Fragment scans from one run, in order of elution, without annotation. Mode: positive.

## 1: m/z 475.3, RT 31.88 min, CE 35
204.9 (14%)
236.2 (9%)
237.0 (35%)
254.3 (26%)
255.2 (31%)
288.2 (9%)
308.5 (10%)
309.4 (33%)
310.0 (62%)
315.3 (10%)
332.6 (23%)
333.2 (25%)
350.3 (27%)
351.3 (88%)
368.8 (100%)
385.0 (8%)
403.1 (10%)
458.4 (8%)

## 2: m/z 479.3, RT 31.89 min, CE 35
238.9 (35%)
240.1 (31%)
257.0 (48%)
258.1 (50%)
291.2 (94%)
311.1 (28%)
312.0 (69%)
313.1 (53%)
335.1 (23%)
336.2 (39%)
347.2 (20%)
353.1 (85%)
354.1 (100%)
371.0 (77%)
371.9 (78%)
420.7 (22%)
421.4 (58%)
461.3 (31%)

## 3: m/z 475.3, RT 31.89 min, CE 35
204.3 (6%)
205.1 (12%)
236.1 (34%)
252.9 (17%)
254.1 (43%)
287.3 (15%)
289.9 (7%)
308.3 (33%)
309.0 (40%)
314.2 (9%)
332.2 (39%)
349.6 (14%)
350.2 (87%)
367.8 (100%)
383.8 (11%)
387.3 (8%)
402.0 (8%)
457.4 (14%)

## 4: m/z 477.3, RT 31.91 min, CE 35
237.0 (26%)
238.1 (27%)
254.5 (30%)
255.2 (34%)
256.0 (41%)
289.2 (20%)
309.1 (30%)
310.0 (69%)
311.0 (68%)
333.2 (38%)
334.1 (53%)
351.1 (75%)
352.1 (98%)
353.2 (17%)
368.0 (21%)
368.9 (100%)
369.9 (99%)
402.9 (19%)

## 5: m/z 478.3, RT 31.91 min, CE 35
205.0 (15%)
238.2 (13%)
239.1 (34%)
255.5 (14%)
256.3 (30%)
257.1 (50%)
290.2 (43%)
311.0 (48%)
311.9 (71%)
317.3 (16%)
334.6 (25%)
335.3 (35%)
352.3 (34%)
353.2 (100%)
370.0 (41%)
370.9 (83%)
420.3 (21%)
460.5 (18%)

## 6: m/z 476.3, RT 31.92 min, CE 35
205.1 (11%)
236.6 (11%)
237.2 (23%)
253.9 (20%)
255.0 (47%)
288.2 (20%)
308.6 (10%)
309.4 (34%)
310.0 (47%)
315.3 (15%)
333.2 (53%)
350.3 (33%)
351.3 (97%)
367.6 (19%)
368.8 (100%)
403.1 (12%)
457.6 (11%)
458.5 (20%)

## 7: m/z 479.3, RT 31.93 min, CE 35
204.9 (12%)
240.0 (22%)
257.0 (21%)
258.1 (30%)
291.1 (90%)
312.2 (26%)
313.0 (43%)
318.1 (11%)
335.9 (38%)
347.2 (15%)
353.4 (11%)
354.2 (85%)
370.9 (14%)
371.9 (100%)
391.2 (18%)
419.4 (10%)
421.3 (47%)
461.2 (31%)

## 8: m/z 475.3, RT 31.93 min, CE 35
205.2 (14%)
236.2 (30%)
254.1 (51%)
287.2 (19%)
290.1 (15%)
308.1 (29%)
309.0 (69%)
314.1 (16%)
326.0 (12%)
332.1 (61%)
339.5 (13%)
349.7 (14%)
350.3 (93%)
367.8 (100%)
384.0 (15%)
400.8 (12%)
421.5 (11%)
457.4 (32%)

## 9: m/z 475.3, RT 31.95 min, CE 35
205.0 (23%)
237.1 (28%)
238.2 (33%)
255.1 (66%)
256.1 (46%)
309.2 (35%)
310.1 (65%)
310.9 (59%)
333.2 (28%)
334.1 (45%)
350.2 (19%)
351.2 (89%)
352.1 (100%)
368.3 (28%)
369.0 (80%)
369.9 (88%)
458.4 (20%)
459.4 (30%)

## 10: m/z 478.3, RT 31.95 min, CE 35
239.0 (32%)
255.2 (11%)
256.1 (13%)
257.1 (34%)
290.1 (29%)
311.3 (42%)
312.0 (49%)
317.4 (12%)
335.0 (45%)
346.3 (11%)
352.9 (90%)
371.0 (100%)
404.7 (16%)
415.2 (12%)
419.3 (12%)
420.3 (12%)
459.7 (16%)
460.5 (24%)

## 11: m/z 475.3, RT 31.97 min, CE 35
237.2 (34%)
253.9 (16%)
255.2 (73%)
309.3 (52%)
310.1 (62%)
333.0 (83%)
339.2 (15%)
350.7 (60%)
351.3 (79%)
368.3 (25%)
369.0 (100%)
370.8 (14%)
395.2 (19%)
412.6 (23%)
413.3 (19%)
457.7 (38%)
458.4 (42%)
459.1 (18%)

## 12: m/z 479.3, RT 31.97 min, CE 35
239.2 (25%)
240.1 (25%)
258.0 (53%)
291.3 (67%)
311.9 (34%)
312.9 (73%)
336.2 (39%)
347.2 (23%)
353.5 (26%)
354.2 (100%)
371.0 (46%)
372.0 (84%)
391.2 (32%)
419.3 (44%)
421.4 (32%)
433.2 (27%)
460.5 (37%)
461.4 (80%)

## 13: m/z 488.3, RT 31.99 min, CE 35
217.0 (19%)
239.1 (4%)
366.2 (4%)
367.2 (4%)
384.0 (9%)
385.0 (6%)
435.9 (8%)
437.0 (8%)
444.5 (4%)
445.4 (4%)
446.3 (8%)
447.4 (4%)
453.4 (19%)
454.2 (65%)
455.1 (41%)
471.2 (29%)
471.9 (100%)
472.8 (68%)

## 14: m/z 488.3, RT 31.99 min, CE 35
216.6 (5%)
217.2 (13%)
238.0 (8%)
342.0 (5%)
366.1 (8%)
383.3 (7%)
384.0 (11%)
401.4 (5%)
426.2 (4%)
435.2 (6%)
435.9 (10%)
443.5 (7%)
444.4 (11%)
445.5 (10%)
453.3 (26%)
454.0 (83%)
470.8 (24%)
471.8 (100%)

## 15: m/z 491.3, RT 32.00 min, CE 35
216.9 (16%)
239.3 (6%)
240.2 (8%)
258.1 (7%)
358.3 (7%)
368.0 (15%)
385.7 (16%)
403.4 (13%)
404.5 (10%)
437.9 (11%)
445.3 (11%)
446.4 (100%)
447.4 (67%)
448.4 (8%)
455.1 (13%)
456.1 (88%)
473.0 (23%)
473.9 (100%)

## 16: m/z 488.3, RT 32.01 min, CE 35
215.0 (3%)
217.0 (14%)
237.1 (7%)
255.0 (5%)
364.6 (5%)
365.3 (7%)
383.1 (6%)
407.2 (3%)
425.2 (6%)
426.8 (3%)
434.9 (11%)
443.3 (5%)
444.5 (4%)
452.3 (13%)
453.0 (72%)
469.1 (4%)
470.2 (19%)
470.9 (100%)

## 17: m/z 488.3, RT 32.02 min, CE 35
217.0 (14%)
238.0 (5%)
239.1 (3%)
257.0 (2%)
366.1 (5%)
367.1 (4%)
384.0 (7%)
385.0 (6%)
435.9 (7%)
437.0 (4%)
446.3 (6%)
447.4 (3%)
453.4 (17%)
454.0 (46%)
454.9 (42%)
471.2 (22%)
471.9 (100%)
472.9 (51%)

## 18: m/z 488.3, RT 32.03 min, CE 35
217.1 (10%)
238.1 (5%)
256.0 (4%)
365.5 (6%)
366.4 (7%)
382.3 (3%)
384.0 (10%)
401.3 (4%)
426.1 (3%)
435.8 (9%)
444.5 (12%)
445.3 (6%)
452.6 (4%)
453.9 (83%)
456.7 (3%)
470.0 (3%)
471.1 (36%)
472.0 (100%)

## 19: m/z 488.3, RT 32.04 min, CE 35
215.0 (3%)
217.0 (9%)
236.0 (3%)
237.0 (10%)
239.2 (2%)
255.0 (10%)
325.1 (3%)
365.0 (10%)
382.8 (14%)
401.2 (2%)
425.2 (3%)
434.8 (16%)
443.5 (7%)
444.5 (4%)
452.8 (85%)
469.6 (8%)
470.2 (16%)
470.9 (100%)

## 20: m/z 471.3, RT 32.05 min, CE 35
216.9 (8%)
283.4 (10%)
306.4 (8%)
330.2 (10%)
338.5 (16%)
366.2 (8%)
367.4 (12%)
385.3 (10%)
389.5 (13%)
410.4 (9%)
411.3 (12%)
413.5 (9%)
426.6 (8%)
427.4 (31%)
437.3 (20%)
454.6 (30%)
455.3 (100%)
464.1 (10%)

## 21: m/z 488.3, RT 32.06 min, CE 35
217.0 (13%)
239.1 (3%)
366.1 (4%)
367.1 (6%)
383.8 (8%)
384.9 (7%)
435.4 (3%)
436.1 (5%)
436.9 (5%)
445.3 (3%)
446.4 (6%)
447.5 (3%)
453.3 (9%)
454.0 (52%)
454.9 (50%)
471.2 (25%)
472.0 (100%)
472.9 (67%)

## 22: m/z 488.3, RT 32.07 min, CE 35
217.0 (12%)
238.2 (9%)
255.1 (3%)
256.0 (5%)
348.2 (2%)
365.8 (10%)
382.9 (4%)
383.8 (8%)
436.0 (8%)
443.7 (3%)
444.5 (10%)
445.4 (4%)
453.4 (35%)
454.0 (55%)
470.1 (6%)
471.0 (23%)
471.8 (100%)
480.2 (2%)

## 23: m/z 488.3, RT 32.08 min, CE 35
215.1 (4%)
216.5 (5%)
217.2 (6%)
236.9 (8%)
248.1 (4%)
254.8 (4%)
364.9 (7%)
382.2 (9%)
383.0 (7%)
434.1 (5%)
435.2 (13%)
443.3 (6%)
452.3 (22%)
453.0 (76%)
469.3 (7%)
470.2 (24%)
470.9 (100%)
473.2 (3%)

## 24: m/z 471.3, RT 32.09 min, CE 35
217.1 (10%)
239.1 (14%)
251.8 (8%)
307.2 (6%)
319.2 (9%)
348.2 (12%)
381.4 (6%)
385.3 (10%)
389.2 (7%)
398.5 (9%)
409.2 (10%)
410.5 (15%)
427.1 (11%)
428.4 (6%)
437.2 (14%)
442.9 (8%)
455.2 (100%)
456.2 (8%)

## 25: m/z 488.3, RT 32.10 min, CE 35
216.9 (11%)
237.9 (3%)
239.0 (3%)
366.0 (4%)
367.1 (4%)
383.9 (8%)
384.9 (7%)
435.9 (6%)
436.9 (5%)
445.4 (3%)
446.4 (6%)
453.4 (10%)
454.1 (49%)
454.9 (40%)
470.3 (3%)
471.0 (6%)
471.8 (100%)
472.9 (51%)

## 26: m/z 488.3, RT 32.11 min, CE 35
216.9 (7%)
237.9 (5%)
256.1 (4%)
348.1 (3%)
366.2 (7%)
383.6 (5%)
384.3 (3%)
425.4 (3%)
435.8 (6%)
443.2 (3%)
444.3 (5%)
445.5 (5%)
453.3 (16%)
454.1 (52%)
457.2 (3%)
469.7 (2%)
471.0 (22%)
471.9 (100%)

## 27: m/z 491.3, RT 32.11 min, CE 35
199.2 (4%)
217.0 (10%)
239.7 (4%)
358.3 (4%)
368.0 (16%)
378.9 (4%)
386.0 (4%)
403.4 (6%)
438.1 (6%)
444.8 (4%)
445.4 (7%)
446.4 (38%)
447.4 (35%)
455.1 (12%)
455.9 (73%)
472.3 (5%)
473.0 (5%)
473.7 (100%)

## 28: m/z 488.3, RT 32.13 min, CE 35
216.9 (14%)
236.0 (7%)
237.2 (6%)
254.9 (8%)
364.4 (10%)
365.2 (10%)
367.1 (5%)
382.3 (7%)
383.2 (22%)
404.5 (6%)
425.1 (14%)
435.0 (17%)
443.2 (8%)
452.3 (27%)
453.0 (83%)
469.6 (12%)
470.4 (52%)
471.0 (100%)

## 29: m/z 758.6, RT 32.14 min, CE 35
448.3 (17%)
488.3 (17%)
501.6 (17%)
502.6 (20%)
558.3 (25%)
694.7 (17%)
704.0 (19%)
712.3 (28%)
713.5 (100%)
714.5 (76%)
715.7 (28%)
722.0 (23%)
723.3 (20%)
726.6 (16%)
738.5 (24%)
739.4 (30%)
740.5 (62%)
741.4 (29%)

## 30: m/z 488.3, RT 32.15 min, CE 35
216.8 (7%)
238.3 (4%)
239.1 (4%)
349.1 (4%)
369.5 (4%)
384.3 (5%)
384.9 (6%)
391.9 (3%)
409.3 (8%)
427.1 (9%)
436.8 (4%)
445.3 (15%)
446.3 (12%)
449.4 (3%)
454.3 (11%)
455.0 (55%)
472.7 (100%)
481.2 (4%)

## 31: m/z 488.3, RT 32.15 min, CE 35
216.9 (16%)
256.2 (9%)
341.8 (6%)
348.2 (8%)
366.1 (9%)
383.8 (21%)
408.3 (5%)
435.3 (9%)
436.0 (11%)
442.8 (6%)
444.3 (13%)
452.9 (9%)
454.0 (100%)
457.3 (5%)
461.8 (5%)
470.7 (6%)
471.4 (70%)
472.0 (57%)

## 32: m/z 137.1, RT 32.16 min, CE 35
81.1 (4%)
89.9 (100%)
91.1 (4%)
95.1 (8%)
109.1 (3%)
119.0 (5%)
120.1 (7%)

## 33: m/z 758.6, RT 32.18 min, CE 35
449.4 (43%)
493.4 (42%)
559.3 (49%)
598.8 (36%)
599.9 (38%)
704.0 (60%)
705.1 (36%)
711.2 (67%)
712.7 (62%)
713.5 (98%)
714.4 (89%)
721.0 (42%)
722.1 (58%)
723.0 (56%)
738.5 (73%)
739.5 (100%)
740.5 (56%)
741.3 (59%)

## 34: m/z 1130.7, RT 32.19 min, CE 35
495.3 (70%)
545.4 (42%)
632.0 (62%)
638.6 (52%)
678.7 (73%)
769.6 (61%)
853.6 (50%)
920.2 (71%)
968.6 (50%)
970.9 (32%)
1010.3 (100%)
1033.7 (90%)
1086.5 (45%)
1087.5 (58%)
1090.2 (74%)
1096.6 (48%)
1109.9 (74%)
1115.0 (81%)

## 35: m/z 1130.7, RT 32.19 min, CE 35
583.4 (30%)
607.4 (21%)
632.4 (20%)
681.5 (48%)
684.9 (52%)
751.2 (17%)
763.3 (20%)
803.9 (44%)
812.6 (21%)
875.4 (60%)
994.8 (100%)
1009.3 (29%)
1013.7 (80%)
1035.8 (39%)
1058.8 (18%)
1087.1 (18%)
1109.0 (35%)
1111.9 (21%)

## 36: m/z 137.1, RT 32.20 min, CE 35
81.0 (4%)
89.9 (100%)
91.0 (3%)
95.0 (7%)
109.1 (3%)
118.9 (4%)
120.0 (7%)

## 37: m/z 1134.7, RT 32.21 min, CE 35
490.0 (20%)
542.1 (55%)
609.6 (31%)
610.6 (37%)
632.6 (60%)
676.6 (48%)
714.4 (26%)
732.4 (40%)
735.6 (43%)
774.6 (21%)
823.1 (48%)
856.9 (49%)
873.5 (33%)
881.4 (26%)
956.5 (100%)
998.5 (53%)
999.3 (49%)
1098.6 (44%)

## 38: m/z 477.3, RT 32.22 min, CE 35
204.9 (100%)
237.1 (41%)
238.1 (40%)
254.9 (41%)
256.1 (32%)
309.3 (65%)
310.2 (63%)
311.0 (23%)
351.2 (91%)
352.1 (73%)
367.1 (38%)
368.1 (39%)
368.9 (78%)
369.8 (73%)
384.9 (33%)
386.2 (32%)
458.7 (56%)
459.6 (23%)

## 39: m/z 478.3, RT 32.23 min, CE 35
204.3 (19%)
205.1 (33%)
238.2 (17%)
239.2 (37%)
256.0 (16%)
257.1 (62%)
311.0 (61%)
311.9 (32%)
335.1 (24%)
353.1 (82%)
369.2 (27%)
370.9 (100%)
387.3 (33%)
415.0 (37%)
419.4 (33%)
420.4 (58%)
459.5 (44%)
460.4 (68%)

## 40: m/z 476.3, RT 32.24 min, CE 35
205.0 (87%)
237.2 (75%)
253.9 (34%)
255.0 (79%)
309.2 (65%)
310.0 (46%)
333.0 (45%)
350.5 (26%)
351.2 (86%)
368.3 (30%)
369.1 (100%)
385.1 (37%)
395.6 (26%)
412.6 (24%)
413.4 (33%)
418.3 (23%)
458.4 (50%)
459.2 (28%)

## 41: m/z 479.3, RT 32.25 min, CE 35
204.9 (30%)
240.2 (24%)
258.1 (26%)
312.1 (38%)
313.1 (21%)
347.2 (33%)
354.0 (43%)
370.2 (10%)
371.2 (20%)
371.9 (32%)
391.3 (14%)
405.4 (9%)
419.5 (18%)
421.3 (100%)
433.1 (17%)
434.2 (13%)
461.0 (33%)
461.7 (36%)

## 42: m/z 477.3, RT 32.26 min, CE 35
204.8 (100%)
237.1 (27%)
238.1 (32%)
255.1 (23%)
256.0 (25%)
309.1 (35%)
310.2 (39%)
351.1 (54%)
352.1 (58%)
367.2 (17%)
368.2 (29%)
369.0 (50%)
370.0 (50%)
385.1 (20%)
386.2 (23%)
419.3 (15%)
458.5 (22%)
459.6 (19%)

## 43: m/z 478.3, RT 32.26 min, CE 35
205.0 (51%)
239.0 (68%)
256.3 (25%)
257.1 (56%)
311.1 (62%)
312.0 (26%)
335.3 (35%)
353.2 (79%)
369.2 (28%)
370.2 (32%)
370.9 (100%)
387.2 (30%)
390.3 (29%)
415.3 (32%)
419.3 (41%)
420.2 (75%)
459.4 (29%)
460.4 (69%)

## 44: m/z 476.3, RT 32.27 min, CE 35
148.7 (24%)
204.8 (90%)
237.1 (51%)
255.1 (52%)
308.6 (24%)
309.3 (66%)
333.2 (39%)
350.5 (25%)
351.3 (78%)
368.0 (24%)
368.8 (100%)
385.2 (40%)
395.2 (23%)
412.2 (28%)
413.1 (28%)
431.2 (38%)
457.8 (33%)
458.5 (44%)

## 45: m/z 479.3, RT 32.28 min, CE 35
204.7 (33%)
240.2 (22%)
258.1 (25%)
312.1 (21%)
336.2 (17%)
347.1 (16%)
354.2 (54%)
370.2 (18%)
371.8 (53%)
388.1 (23%)
391.4 (15%)
419.4 (20%)
420.6 (21%)
421.3 (100%)
433.1 (20%)
434.3 (22%)
460.8 (31%)
461.5 (31%)

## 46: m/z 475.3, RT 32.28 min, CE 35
183.6 (24%)
204.8 (72%)
236.2 (61%)
254.1 (63%)
308.3 (63%)
309.2 (31%)
317.2 (52%)
332.1 (47%)
339.3 (22%)
349.6 (37%)
350.2 (93%)
366.1 (39%)
367.7 (100%)
384.3 (38%)
429.6 (33%)
439.7 (31%)
457.1 (67%)
457.8 (28%)

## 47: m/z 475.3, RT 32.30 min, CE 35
148.9 (15%)
204.8 (100%)
237.2 (33%)
238.0 (24%)
255.1 (23%)
256.1 (22%)
309.1 (51%)
310.1 (39%)
351.0 (54%)
352.1 (62%)
367.4 (30%)
368.3 (33%)
369.0 (52%)
370.0 (60%)
385.0 (34%)
386.1 (29%)
402.9 (22%)
458.4 (25%)

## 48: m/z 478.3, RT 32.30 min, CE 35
204.9 (91%)
239.1 (68%)
257.1 (54%)
311.1 (74%)
312.0 (30%)
335.3 (28%)
353.2 (100%)
369.4 (30%)
370.4 (61%)
371.0 (99%)
387.1 (57%)
404.5 (25%)
414.9 (26%)
419.6 (64%)
420.4 (80%)
433.4 (31%)
459.4 (27%)
460.4 (67%)

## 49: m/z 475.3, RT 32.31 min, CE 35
204.5 (20%)
205.1 (24%)
237.2 (49%)
254.9 (39%)
309.0 (31%)
310.0 (32%)
333.2 (32%)
350.6 (25%)
351.3 (71%)
367.1 (22%)
368.8 (100%)
384.7 (22%)
385.3 (21%)
402.3 (18%)
412.9 (25%)
431.4 (20%)
457.6 (20%)
458.4 (42%)

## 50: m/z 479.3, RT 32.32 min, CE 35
205.1 (39%)
239.4 (16%)
240.1 (24%)
312.1 (37%)
313.0 (24%)
336.0 (20%)
347.2 (29%)
354.0 (39%)
370.4 (21%)
371.9 (46%)
388.2 (21%)
405.8 (17%)
419.3 (23%)
420.6 (20%)
421.3 (100%)
434.3 (27%)
460.4 (36%)
461.5 (38%)

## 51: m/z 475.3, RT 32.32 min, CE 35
149.0 (18%)
203.2 (21%)
204.8 (58%)
236.2 (50%)
254.0 (43%)
308.2 (60%)
309.0 (23%)
317.3 (22%)
331.9 (19%)
335.0 (27%)
350.3 (77%)
367.9 (100%)
383.8 (27%)
402.2 (26%)
419.2 (19%)
428.9 (22%)
429.5 (19%)
457.4 (51%)

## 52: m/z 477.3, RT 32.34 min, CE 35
204.3 (17%)
205.0 (66%)
237.1 (24%)
238.2 (20%)
255.1 (24%)
256.1 (17%)
308.6 (15%)
309.3 (36%)
310.2 (31%)
351.1 (47%)
352.1 (40%)
367.2 (24%)
368.7 (100%)
370.0 (51%)
385.1 (30%)
386.1 (25%)
403.0 (18%)
458.3 (20%)

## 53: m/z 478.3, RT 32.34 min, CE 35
204.4 (19%)
205.1 (16%)
239.2 (24%)
257.0 (34%)
311.1 (30%)
312.1 (18%)
353.1 (41%)
369.3 (22%)
370.8 (100%)
386.5 (11%)
387.3 (19%)
397.2 (17%)
404.7 (18%)
419.5 (26%)
420.3 (36%)
433.2 (20%)
459.5 (25%)
460.4 (38%)

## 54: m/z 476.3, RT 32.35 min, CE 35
203.7 (13%)
204.9 (42%)
237.1 (34%)
255.0 (34%)
309.2 (29%)
310.1 (27%)
333.2 (15%)
344.2 (19%)
351.3 (63%)
367.2 (13%)
368.7 (100%)
385.2 (29%)
395.0 (33%)
413.2 (19%)
431.3 (17%)
457.7 (30%)
458.4 (51%)
459.4 (24%)

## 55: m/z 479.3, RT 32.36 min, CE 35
205.0 (35%)
258.1 (12%)
312.2 (14%)
335.4 (13%)
347.3 (24%)
353.2 (10%)
354.3 (47%)
370.4 (16%)
371.6 (33%)
372.2 (17%)
388.1 (24%)
391.3 (25%)
405.2 (20%)
419.3 (15%)
421.2 (100%)
434.4 (15%)
460.6 (16%)
461.6 (42%)

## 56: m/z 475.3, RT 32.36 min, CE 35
204.8 (46%)
236.0 (15%)
253.4 (25%)
284.9 (15%)
308.1 (53%)
317.2 (32%)
332.0 (20%)
339.5 (52%)
350.1 (46%)
367.0 (22%)
367.9 (66%)
384.3 (22%)
429.2 (19%)
430.2 (27%)
451.8 (15%)
453.0 (16%)
457.4 (100%)
466.2 (15%)

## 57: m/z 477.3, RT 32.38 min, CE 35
204.9 (100%)
237.1 (34%)
238.1 (31%)
256.1 (25%)
309.3 (42%)
310.2 (45%)
351.2 (63%)
352.2 (82%)
367.3 (31%)
368.4 (54%)
369.1 (72%)
369.9 (74%)
385.0 (42%)
386.2 (43%)
402.6 (24%)
419.4 (31%)
458.3 (33%)
459.3 (48%)

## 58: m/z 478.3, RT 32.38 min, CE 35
204.5 (25%)
205.2 (41%)
239.1 (48%)
257.2 (38%)
311.3 (67%)
353.0 (69%)
369.1 (39%)
370.3 (64%)
371.1 (100%)
381.2 (27%)
387.1 (57%)
397.1 (37%)
414.7 (39%)
415.3 (31%)
419.5 (69%)
420.3 (77%)
459.8 (79%)
460.4 (69%)

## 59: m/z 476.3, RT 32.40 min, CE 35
205.1 (18%)
237.1 (26%)
255.0 (26%)
309.5 (25%)
310.2 (16%)
315.4 (14%)
351.2 (57%)
363.9 (14%)
367.0 (14%)
368.8 (56%)
385.0 (28%)
395.4 (42%)
403.0 (20%)
413.3 (58%)
430.6 (16%)
435.2 (14%)
457.8 (22%)
458.4 (100%)

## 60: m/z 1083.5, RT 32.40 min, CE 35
520.5 (12%)
599.6 (15%)
601.8 (63%)
618.3 (36%)
658.3 (13%)
748.3 (23%)
755.7 (83%)
793.6 (16%)
796.4 (25%)
913.5 (39%)
915.8 (41%)
976.6 (35%)
979.7 (9%)
997.4 (19%)
1037.2 (11%)
1038.6 (22%)
1048.7 (14%)
1064.8 (100%)

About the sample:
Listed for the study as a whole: Medicago truncatula, blank sample
Instrument: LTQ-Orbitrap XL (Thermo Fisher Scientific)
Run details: tissue: shoot; cultivar: Jemalong A17; organism: Medicago truncatula; treatment: 13C-labeled
Study: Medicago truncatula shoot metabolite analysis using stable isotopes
